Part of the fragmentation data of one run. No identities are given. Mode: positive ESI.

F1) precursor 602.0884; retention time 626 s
Peak m/z, Int. %
117.0930, 45
186.1268, 30
313.1989, 32
351.2279, 33
371.2458, 34
380.2491, 56
380.7482, 29
389.2553, 67
409.2683, 100
409.7704, 35
438.2901, 77
438.7946, 36
447.2965, 81
467.3145, 66
467.8126, 34
496.3329, 39
505.3340, 41
563.3742, 30

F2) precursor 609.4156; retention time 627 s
Peak m/z, Int. %
117.0922, 2
155.0775, 1
174.0722, 1
175.0732, 1
175.1340, 1
203.0941, 1
204.0937, 1
232.1149, 2
249.0703, 1
365.1503, 1
371.2451, 1
389.2527, 3
409.2722, 1
447.2957, 3
467.3126, 1
505.3358, 1
563.3782, 2
609.4157, 100

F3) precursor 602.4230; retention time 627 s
Peak m/z, Int. %
117.0908, 47
186.1251, 43
313.2017, 56
331.2105, 39
351.2281, 50
371.2442, 46
380.2484, 89
389.2550, 92
409.2690, 90
409.7709, 56
438.2899, 88
438.7904, 43
447.2966, 100
467.3120, 94
496.3284, 45
505.3392, 60
525.3530, 53
563.3805, 46

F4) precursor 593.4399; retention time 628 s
Peak m/z, Int. %
81.0320, 24
87.0441, 37
99.0806, 40
108.0866, 100
115.0756, 39
117.0917, 86
137.1070, 40
157.1236, 52
166.1287, 33
175.1341, 73
233.1748, 28
331.2109, 21
389.2537, 58
429.2814, 23
447.2961, 69
505.3373, 63
563.3781, 47
564.3854, 21

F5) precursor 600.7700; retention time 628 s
Peak m/z, Int. %
117.0918, 44
175.1354, 28
313.1992, 34
351.2291, 41
371.2465, 34
380.2492, 72
389.2560, 49
409.2717, 88
409.7698, 30
438.2905, 89
438.7933, 33
447.2992, 100
467.3118, 68
467.8138, 44
496.3317, 38
505.3362, 34
525.3517, 39
583.3960, 26

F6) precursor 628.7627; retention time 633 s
Peak m/z, Int. %
155.0771, 1
156.0744, 2
174.0771, 2
232.1102, 2
233.1164, 2
365.1485, 1
380.2485, 1
380.7530, 1
437.2863, 1
438.2917, 1
447.2966, 1
467.8127, 2
505.3317, 2
554.3747, 1
563.3785, 3
625.0397, 1
628.7629, 100

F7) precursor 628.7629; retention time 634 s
Peak m/z, Int. %
174.0732, 3
203.0980, 2
261.1358, 1
286.8913, 2
380.2472, 2
389.2556, 2
409.2601, 1
409.7810, 2
438.2915, 1
447.2913, 2
448.2955, 1
467.3057, 1
496.3298, 2
505.3399, 2
563.3759, 2
621.4406, 1
625.0473, 1
628.7627, 100

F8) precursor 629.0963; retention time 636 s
Peak m/z, Int. %
117.0930, 2
174.0736, 2
204.0954, 1
232.1185, 1
233.1108, 1
313.2013, 2
331.2189, 1
389.2482, 1
409.2659, 1
409.7723, 1
438.2884, 1
438.7906, 1
447.2977, 2
496.3362, 2
505.3384, 2
563.3727, 1
621.4210, 3
629.0966, 100

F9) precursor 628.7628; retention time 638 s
Peak m/z, Int. %
115.0757, 1
117.0939, 2
203.0933, 1
232.1167, 1
261.1348, 1
313.1994, 1
331.2142, 1
389.2538, 2
409.2706, 3
438.2931, 2
447.2978, 3
467.3124, 2
505.3373, 2
525.3570, 1
563.3759, 2
564.3877, 1
621.4196, 2
628.7632, 100

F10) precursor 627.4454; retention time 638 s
Peak m/z, Int. %
155.0779, 6
174.0737, 7
203.0941, 9
204.0907, 7
232.1158, 11
249.0623, 6
261.1343, 6
389.2557, 11
409.2673, 6
438.2908, 7
447.2961, 15
467.3101, 7
496.3386, 7
505.3352, 9
563.3857, 9
621.4230, 9
624.0374, 100
625.0435, 14

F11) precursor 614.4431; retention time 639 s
Peak m/z, Int. %
59.0514, 20
87.0441, 28
99.0812, 40
108.0867, 100
115.0760, 47
117.0914, 81
137.1077, 54
157.1229, 62
166.1296, 36
175.1344, 67
186.1257, 21
233.1763, 35
313.2032, 22
389.2540, 56
429.2878, 23
447.2948, 67
505.3394, 67
563.3808, 58

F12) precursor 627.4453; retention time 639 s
Peak m/z, Int. %
117.0926, 8
155.0802, 8
174.0720, 8
203.0957, 11
232.1156, 7
351.2296, 8
380.2486, 8
389.2505, 9
409.2680, 7
438.2941, 11
447.2966, 14
496.3368, 8
505.3417, 11
542.0093, 7
563.3798, 9
621.4192, 8
624.0373, 100
625.0383, 15

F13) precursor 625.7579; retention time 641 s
Peak m/z, Int. %
331.9561, 3
351.9608, 2
393.9725, 5
413.9797, 2
415.9744, 3
447.2951, 2
455.9890, 3
475.9968, 4
477.9927, 7
478.9955, 3
540.0076, 14
541.0115, 9
558.0198, 7
559.0242, 3
622.0324, 90
623.0354, 100
624.0372, 16

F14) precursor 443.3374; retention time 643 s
Peak m/z, Int. %
294.0404, 5
399.2292, 7
441.3246, 9
443.3377, 100

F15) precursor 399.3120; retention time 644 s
Peak m/z, Int. %
115.9648, 16
116.9693, 6
396.4255, 9
397.3015, 6
397.4246, 8
399.3095, 100

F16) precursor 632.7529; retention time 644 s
Peak m/z, Int. %
108.0869, 4
117.0937, 3
203.0946, 2
286.8846, 4
505.3359, 2
563.3749, 3
628.7639, 5
629.0992, 63
629.4318, 100
629.7662, 72
630.0983, 22
630.4310, 5

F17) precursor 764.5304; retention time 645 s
Peak m/z, Int. %
203.0918, 7
409.2732, 11
409.7698, 11
447.2970, 6
467.8080, 6
525.3602, 6
525.8588, 7
621.4302, 6
679.4686, 6
737.5092, 6
764.5284, 100

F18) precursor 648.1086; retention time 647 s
Peak m/z, Int. %
117.0920, 2
174.0683, 2
175.0704, 2
203.0947, 2
337.1071, 30
338.1095, 4
342.2225, 2
342.7197, 2
380.2469, 3
389.2560, 3
409.2606, 3
448.2991, 2
467.3114, 2
503.3236, 2
525.3591, 3
563.3828, 2
621.4225, 4
648.1088, 100

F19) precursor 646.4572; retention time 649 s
Peak m/z, Int. %
117.0909, 38
157.1066, 27
174.0719, 38
203.0950, 50
331.2098, 27
337.1084, 100
371.2411, 31
380.2485, 24
389.2530, 43
438.2906, 47
447.2903, 40
467.3080, 48
496.3370, 31
505.3393, 35
525.3560, 25
563.3821, 51
564.3954, 27
621.4241, 56

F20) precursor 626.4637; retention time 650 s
Peak m/z, Int. %
117.0915, 3
477.9915, 3
478.9950, 3
540.0081, 2
541.0123, 10
542.0161, 2
559.0221, 3
622.0314, 2
623.0353, 100
624.0386, 28

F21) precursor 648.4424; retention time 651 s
Peak m/z, Int. %
117.0952, 2
337.1065, 11
338.1121, 3
380.2487, 2
389.2538, 3
409.2701, 2
409.7695, 2
438.2884, 2
438.7910, 1
447.2951, 3
467.3140, 3
467.8108, 1
505.3381, 3
525.3590, 2
563.3828, 3
621.4235, 2
622.4268, 1
648.4454, 100

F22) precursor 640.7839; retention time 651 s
Peak m/z, Int. %
117.0926, 53
313.2003, 44
351.2266, 33
371.2418, 29
380.2476, 58
389.2543, 80
409.2667, 67
409.7701, 43
438.2900, 77
438.7948, 36
447.2963, 100
467.3133, 70
467.8128, 43
496.3367, 49
505.3360, 43
525.3505, 31
563.3776, 39
638.0914, 29

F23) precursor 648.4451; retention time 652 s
Peak m/z, Int. %
117.0920, 2
174.0732, 1
337.1068, 8
380.2444, 2
389.2546, 2
409.2677, 2
409.7713, 1
438.2876, 2
438.7937, 1
447.2984, 4
467.3098, 3
467.8158, 2
496.3317, 2
505.3345, 4
525.3551, 2
563.3813, 2
621.4216, 3
648.4445, 100

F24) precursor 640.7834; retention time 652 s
Peak m/z, Int. %
117.0923, 55
175.1342, 49
380.2482, 73
389.2542, 62
409.2692, 93
409.7732, 45
438.2897, 100
438.7916, 47
447.2968, 90
467.3117, 96
467.8139, 52
496.3297, 81
496.8368, 42
505.3389, 63
525.3529, 48
554.3748, 39
563.3774, 41
621.4157, 38

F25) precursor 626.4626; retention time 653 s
Peak m/z, Int. %
117.0923, 4
175.1360, 3
394.9748, 2
476.9974, 2
477.9900, 2
478.9919, 2
540.0118, 2
541.0123, 10
542.0133, 3
559.0224, 4
622.0349, 3
623.0351, 100
623.3771, 2
624.0361, 25

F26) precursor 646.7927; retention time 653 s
Peak m/z, Int. %
157.1046, 41
174.0748, 32
175.1355, 35
203.0951, 35
232.1171, 42
313.1994, 32
337.1063, 100
351.2281, 33
380.2489, 53
389.2535, 42
409.2693, 64
409.7710, 43
438.2921, 49
447.2970, 89
467.3078, 52
505.3396, 63
563.3789, 54
621.4232, 39

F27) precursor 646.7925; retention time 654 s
Peak m/z, Int. %
117.0920, 54
175.1342, 43
203.0935, 84
337.1070, 100
351.2284, 39
371.2418, 40
380.2496, 82
389.2560, 81
409.2725, 46
438.2899, 76
447.2941, 77
467.3117, 69
467.8134, 44
496.3315, 51
505.3380, 82
563.3821, 71
621.4215, 89
622.4250, 40

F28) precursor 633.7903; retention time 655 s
Peak m/z, Int. %
87.0450, 45
99.0815, 39
108.0866, 100
115.0757, 32
117.0915, 92
137.1069, 64
157.1232, 49
175.1345, 39
195.1511, 25
233.1776, 41
288.8803, 18
331.2090, 18
371.2432, 25
389.2537, 52
447.2959, 57
505.3358, 50
563.3800, 50
621.4216, 35

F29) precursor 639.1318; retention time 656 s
Peak m/z, Int. %
117.0916, 38
313.2024, 34
371.2447, 35
380.2484, 48
389.2535, 63
409.2691, 65
409.7737, 34
438.2921, 100
438.7901, 32
447.2962, 75
467.3106, 50
467.8105, 38
496.3326, 53
496.8316, 30
505.3354, 46
525.3543, 40
563.3775, 29
621.4230, 28

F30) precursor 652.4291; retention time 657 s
Peak m/z, Int. %
108.0868, 4
117.0931, 3
174.0686, 3
209.0332, 3
251.0625, 2
337.1070, 61
338.1110, 14
365.1444, 3
447.2929, 3
505.3388, 3
621.4288, 3
648.1043, 3
648.4484, 13
648.7793, 100
649.1145, 89
649.4481, 56
649.7811, 15
650.1140, 8

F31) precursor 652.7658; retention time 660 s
Peak m/z, Int. %
115.0740, 4
117.0905, 5
157.1298, 4
232.1178, 7
337.1069, 100
338.1102, 16
365.1408, 5
447.2987, 4
505.3356, 6
539.2728, 4
563.3841, 7
621.4258, 6
622.4214, 4
648.4387, 6
648.7746, 8
649.1113, 60
649.4479, 41
649.7867, 15

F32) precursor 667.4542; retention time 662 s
Peak m/z, Int. %
117.0891, 3
174.0726, 3
204.0930, 3
232.1144, 3
366.1494, 2
389.2505, 2
409.2693, 3
437.2838, 3
438.2883, 6
447.2935, 4
467.3067, 5
467.8163, 4
505.3386, 4
525.3529, 4
563.3807, 3
621.4216, 4
622.4446, 3
667.4567, 100

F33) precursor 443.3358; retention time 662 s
Peak m/z, Int. %
105.0334, 4
440.5294, 5
441.3223, 11
443.3357, 100

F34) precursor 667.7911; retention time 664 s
Peak m/z, Int. %
117.0896, 3
175.1340, 3
186.1271, 2
233.1113, 2
351.2290, 2
389.2594, 2
409.2735, 3
409.7727, 2
438.2888, 2
438.7894, 2
447.2921, 4
467.8145, 3
496.3222, 2
496.8354, 2
505.3337, 3
563.3774, 4
621.4246, 3
667.7921, 100

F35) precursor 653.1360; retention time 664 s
Peak m/z, Int. %
87.0443, 6
99.0806, 4
108.0875, 15
115.0766, 10
117.0919, 9
137.1075, 6
157.1231, 7
166.1328, 5
175.1353, 8
233.1763, 4
337.1078, 100
338.1093, 19
447.2992, 9
505.3371, 6
563.3860, 7
621.4175, 7
622.4324, 5
649.7922, 6

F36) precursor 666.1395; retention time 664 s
Peak m/z, Int. %
117.0933, 75
155.0805, 49
175.1349, 78
232.1165, 57
233.1110, 45
313.1988, 56
380.2482, 52
409.2632, 90
409.7728, 62
438.2872, 65
447.2956, 100
467.3065, 63
467.8159, 78
496.3317, 79
505.3364, 95
563.3785, 92
621.4236, 72
663.4598, 73

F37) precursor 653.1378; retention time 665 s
Peak m/z, Int. %
87.0460, 13
108.0865, 26
115.0752, 9
117.0916, 18
137.1064, 8
157.1229, 7
175.1327, 15
195.1490, 5
233.1808, 8
337.1063, 100
338.1090, 22
389.2541, 7
447.2969, 21
503.3244, 5
505.3366, 12
563.3795, 8
621.4234, 11
649.4459, 9

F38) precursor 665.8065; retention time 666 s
Peak m/z, Int. %
117.0890, 40
186.1253, 39
351.2300, 71
380.2490, 82
380.7485, 36
389.2533, 100
409.2676, 58
409.7655, 40
438.2914, 70
438.7936, 39
447.2939, 97
467.3130, 77
496.3279, 66
505.3380, 62
525.3557, 42
563.3724, 65
621.4177, 87
622.4185, 34

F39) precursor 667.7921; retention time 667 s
Peak m/z, Int. %
117.0925, 2
186.1230, 2
351.2278, 2
380.2462, 2
389.2543, 4
409.2685, 4
438.2892, 4
438.7887, 3
447.2931, 4
467.3130, 3
467.8172, 2
496.3350, 2
496.8328, 2
505.3378, 3
525.3468, 2
563.3749, 3
621.4200, 3
667.7917, 100

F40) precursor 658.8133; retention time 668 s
Peak m/z, Int. %
117.0928, 57
175.1334, 43
313.1990, 32
351.2280, 42
371.2419, 32
380.2476, 52
389.2538, 47
409.2685, 85
409.7691, 46
438.2902, 100
447.2958, 82
467.3103, 83
467.8148, 40
496.3344, 64
496.8347, 37
505.3367, 34
525.3527, 31
621.4173, 29

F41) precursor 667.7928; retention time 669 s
Peak m/z, Int. %
117.0926, 2
175.1333, 1
233.1765, 1
380.2500, 3
389.2529, 3
409.2679, 3
409.7693, 2
438.2926, 4
447.2936, 3
467.3127, 2
467.8131, 2
496.3318, 2
496.8351, 1
505.3380, 2
525.3564, 2
563.3755, 3
621.4243, 2
667.7920, 100

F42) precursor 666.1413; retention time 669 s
Peak m/z, Int. %
117.0926, 47
174.0728, 45
203.0916, 43
351.2279, 59
380.2474, 76
389.2523, 89
409.2708, 82
409.7679, 43
438.2914, 82
438.7913, 63
447.2925, 100
467.3113, 88
496.3297, 65
505.3338, 71
525.3538, 54
563.3798, 75
621.4216, 70
622.4249, 43

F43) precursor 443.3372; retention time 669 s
Peak m/z, Int. %
259.0344, 6
389.1756, 5
399.2379, 6
441.3244, 12
443.3374, 100

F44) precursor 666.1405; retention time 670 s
Peak m/z, Int. %
117.0912, 57
175.1336, 41
203.0947, 42
380.2513, 69
389.2524, 96
409.2706, 85
438.2907, 58
438.7910, 48
447.2976, 99
467.3108, 96
467.8139, 47
496.3334, 92
496.8352, 47
505.3355, 98
525.3549, 55
554.3732, 39
563.3839, 78
621.4221, 100

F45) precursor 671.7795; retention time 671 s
Peak m/z, Int. %
174.0750, 2
249.0674, 3
307.1036, 3
423.1888, 3
447.2968, 2
621.4176, 3
667.4611, 3
667.7907, 14
668.1247, 100
668.4597, 85
668.7934, 40
669.1278, 12
669.4659, 7

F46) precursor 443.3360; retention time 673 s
Peak m/z, Int. %
115.9639, 4
315.1033, 4
389.1834, 4
399.2397, 6
441.3242, 6
443.3371, 100

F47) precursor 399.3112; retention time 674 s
Peak m/z, Int. %
115.9636, 12
117.9600, 8
118.9675, 5
399.3101, 100

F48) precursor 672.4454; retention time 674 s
Peak m/z, Int. %
203.0934, 7
249.0634, 15
261.1377, 8
286.8864, 15
290.1573, 8
365.1527, 9
423.1872, 8
447.2896, 14
481.2383, 8
505.3419, 11
563.3823, 8
621.4173, 20
668.1233, 13
668.4607, 21
668.7930, 100
669.1270, 59
669.4602, 24
669.9462, 7

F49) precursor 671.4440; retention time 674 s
Peak m/z, Int. %
505.3416, 2
621.4197, 2
667.4603, 5
667.7910, 85
668.1251, 100
668.4594, 64
668.7957, 22
669.1298, 9
669.4504, 2

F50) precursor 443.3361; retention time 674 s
Peak m/z, Int. %
315.0997, 5
352.6797, 10
353.1839, 5
354.1809, 5
441.3253, 6
443.3368, 100

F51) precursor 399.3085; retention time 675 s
Peak m/z, Int. %
115.9654, 18
117.9612, 6
133.9796, 6
264.1011, 6
352.6796, 18
397.2962, 7
399.3087, 100

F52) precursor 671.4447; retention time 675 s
Peak m/z, Int. %
667.4559, 5
667.7916, 75
668.1265, 100
668.4604, 59
668.7964, 20
669.1272, 8

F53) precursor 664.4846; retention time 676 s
Peak m/z, Int. %
117.0952, 43
380.2427, 54
380.7497, 42
389.2538, 66
409.2688, 90
409.7735, 70
438.2921, 100
438.7886, 60
447.2920, 81
467.3106, 87
467.8153, 51
495.2714, 45
496.3358, 81
496.8333, 48
505.3358, 80
525.3497, 70
563.3781, 89
621.4227, 61

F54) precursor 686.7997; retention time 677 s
Peak m/z, Int. %
115.0760, 4
174.0754, 4
175.1356, 4
186.1261, 3
337.1079, 5
389.2524, 6
438.2904, 5
447.2937, 5
496.3302, 6
505.3451, 4
506.3447, 3
563.3757, 5
619.3956, 3
621.4272, 5
641.4260, 3
679.4619, 4
686.8048, 100

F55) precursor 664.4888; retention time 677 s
Peak m/z, Int. %
117.0924, 36
175.1377, 28
313.2017, 29
351.2298, 35
380.2447, 64
389.2542, 52
409.2708, 100
438.2935, 57
438.7919, 54
447.2977, 61
467.3121, 85
468.3154, 31
496.3361, 39
496.8335, 34
505.3376, 84
525.3495, 40
563.3824, 51
621.4177, 53

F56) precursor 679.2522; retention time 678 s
Peak m/z, Int. %
117.0934, 7
157.1062, 5
337.1074, 53
338.1073, 9
365.1395, 100
366.1421, 27
389.2502, 6
438.2889, 6
447.2946, 7
466.2973, 4
467.3149, 7
503.3226, 4
505.3347, 5
619.4240, 4
676.7878, 12
677.1224, 18
677.4208, 10
677.4614, 19

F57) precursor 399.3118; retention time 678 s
Peak m/z, Int. %
105.0329, 5
115.9647, 15
116.9742, 7
118.9708, 5
133.9762, 8
135.9735, 6
163.0798, 5
297.1220, 5
344.6627, 6
352.6889, 11
399.3102, 100

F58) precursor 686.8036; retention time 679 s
Peak m/z, Int. %
117.0928, 2
157.1065, 3
175.1349, 4
186.1246, 2
380.2488, 3
389.2503, 2
409.2621, 5
438.2881, 4
445.2748, 2
447.2981, 6
467.3124, 3
467.8097, 2
496.3374, 6
505.3424, 4
554.8755, 2
621.4238, 3
679.4604, 6
686.8037, 100

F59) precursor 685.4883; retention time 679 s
Peak m/z, Int. %
117.0932, 71
175.1355, 52
313.1937, 44
337.1051, 39
380.2483, 68
409.2732, 53
409.7636, 53
429.2790, 60
438.2858, 52
438.7927, 51
447.2927, 67
467.3156, 100
496.3277, 44
525.8582, 61
563.3737, 59
621.4227, 88
679.4678, 56
680.4646, 37

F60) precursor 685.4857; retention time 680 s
Peak m/z, Int. %
117.0930, 37
186.1256, 39
232.1142, 43
337.1019, 36
351.2281, 51
380.2499, 68
389.2522, 46
409.2652, 89
409.7691, 36
438.2917, 100
438.7942, 48
447.2921, 94
467.3102, 52
496.3331, 53
496.8405, 46
505.3318, 50
679.4650, 72
680.4698, 38

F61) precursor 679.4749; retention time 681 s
Peak m/z, Int. %
186.1270, 7
331.2127, 8
337.1063, 40
338.1123, 11
365.1379, 100
366.1378, 23
409.2704, 10
438.2911, 16
438.7888, 6
447.2977, 16
467.3116, 14
467.8141, 9
496.3312, 13
676.7899, 14
677.1266, 12
677.4152, 9
677.4631, 7
677.7905, 7

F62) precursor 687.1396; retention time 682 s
Peak m/z, Int. %
175.1359, 3
351.2243, 2
380.2521, 3
389.2537, 4
409.2671, 3
438.2911, 4
438.7928, 2
447.2939, 2
467.3093, 4
496.3302, 3
505.3343, 3
525.3528, 2
525.8546, 2
554.3740, 2
563.3804, 4
621.4211, 3
679.4530, 2
687.1384, 100

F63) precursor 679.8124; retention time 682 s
Peak m/z, Int. %
117.0933, 11
337.1064, 53
338.1104, 11
365.1390, 100
366.1408, 21
380.2492, 12
389.2527, 18
409.2683, 21
438.2911, 15
438.7954, 11
447.2942, 15
467.3085, 21
496.3305, 17
505.3401, 18
525.3539, 13
563.3796, 11
676.7870, 15
677.4536, 12

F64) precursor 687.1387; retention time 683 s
Peak m/z, Int. %
117.0910, 2
175.1345, 2
380.2443, 3
389.2506, 3
409.2699, 3
409.7714, 2
438.2911, 4
438.7911, 2
447.2971, 4
467.3138, 3
467.8139, 2
496.3274, 3
505.3381, 3
525.3488, 2
563.3782, 2
621.4225, 3
679.4663, 4
687.1393, 100

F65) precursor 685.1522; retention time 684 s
Peak m/z, Int. %
117.0918, 38
380.2466, 52
380.7469, 43
389.2523, 72
409.2698, 69
438.2899, 100
438.7931, 39
447.2967, 91
467.3128, 83
467.8110, 42
496.3333, 66
496.8305, 58
505.3386, 67
554.3751, 39
563.3809, 39
621.4208, 82
622.4251, 43
679.4647, 95

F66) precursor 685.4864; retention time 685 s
Peak m/z, Int. %
117.0923, 73
175.1353, 57
186.1254, 47
380.2484, 76
389.2518, 85
409.2673, 77
409.7695, 63
438.2888, 85
438.7919, 66
447.2966, 100
448.2974, 50
467.3118, 84
467.8120, 59
496.3298, 77
505.3366, 84
563.3799, 93
621.4210, 78
679.4623, 90

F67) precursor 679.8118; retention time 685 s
Peak m/z, Int. %
117.0922, 17
337.1068, 46
365.1367, 100
366.1405, 26
380.2459, 20
389.2531, 25
409.2686, 35
438.2893, 46
438.7929, 22
447.2968, 34
467.3094, 38
467.8115, 18
496.3306, 18
496.8359, 16
505.3389, 24
525.3499, 17
563.3771, 15
621.4211, 18

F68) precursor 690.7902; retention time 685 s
Peak m/z, Int. %
686.8040, 7
687.1389, 99
687.4738, 100
687.8077, 53
688.1424, 18
688.4772, 6
688.8127, 2

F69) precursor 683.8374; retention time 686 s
Peak m/z, Int. %
186.1247, 42
380.2502, 73
389.2543, 56
409.2699, 80
409.7677, 57
438.2912, 93
438.7942, 50
447.2979, 96
467.3104, 100
467.8134, 73
496.3326, 54
496.8320, 47
505.3354, 57
525.3555, 54
554.3762, 38
563.3789, 54
621.4225, 72
679.4636, 78

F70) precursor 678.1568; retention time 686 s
Peak m/z, Int. %
117.0902, 13
175.1338, 14
337.1057, 37
365.1381, 100
366.1413, 22
380.2486, 18
380.7493, 13
389.2546, 15
409.2683, 31
438.2909, 26
438.7917, 14
447.2954, 28
467.3098, 30
496.3303, 26
496.8340, 14
525.3529, 15
554.3732, 16
563.3779, 13

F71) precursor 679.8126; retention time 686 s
Peak m/z, Int. %
117.0915, 23
157.1055, 16
337.1055, 43
365.1386, 100
366.1405, 23
371.2442, 16
380.2454, 28
389.2538, 21
409.2683, 39
409.7722, 16
438.2899, 45
438.7929, 20
447.2932, 37
467.3132, 26
496.3332, 38
505.3379, 25
525.3520, 23
563.3766, 24

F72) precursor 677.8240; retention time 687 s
Peak m/z, Int. %
337.1079, 41
351.2247, 16
365.1377, 100
366.1393, 17
380.2482, 26
389.2531, 38
409.2689, 28
409.7707, 14
438.2909, 40
438.7943, 19
447.2958, 25
467.3108, 41
467.8141, 14
496.3347, 36
505.3369, 20
525.3542, 25
554.3749, 15
563.3752, 15

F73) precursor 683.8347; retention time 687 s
Peak m/z, Int. %
366.1414, 45
380.2473, 92
389.2533, 75
409.2689, 86
409.7684, 49
438.2887, 83
438.7918, 41
447.2943, 78
467.3093, 100
467.8138, 63
496.3330, 91
496.8310, 48
505.3411, 83
525.3504, 65
554.3771, 38
563.3785, 40
621.4220, 74
679.4617, 71

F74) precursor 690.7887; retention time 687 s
Peak m/z, Int. %
686.8043, 8
687.1392, 100
687.4734, 88
687.8079, 54
688.1414, 20
688.4733, 7
688.8208, 2

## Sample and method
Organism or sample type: Homo sapiens
Instrument: maXis
Preparation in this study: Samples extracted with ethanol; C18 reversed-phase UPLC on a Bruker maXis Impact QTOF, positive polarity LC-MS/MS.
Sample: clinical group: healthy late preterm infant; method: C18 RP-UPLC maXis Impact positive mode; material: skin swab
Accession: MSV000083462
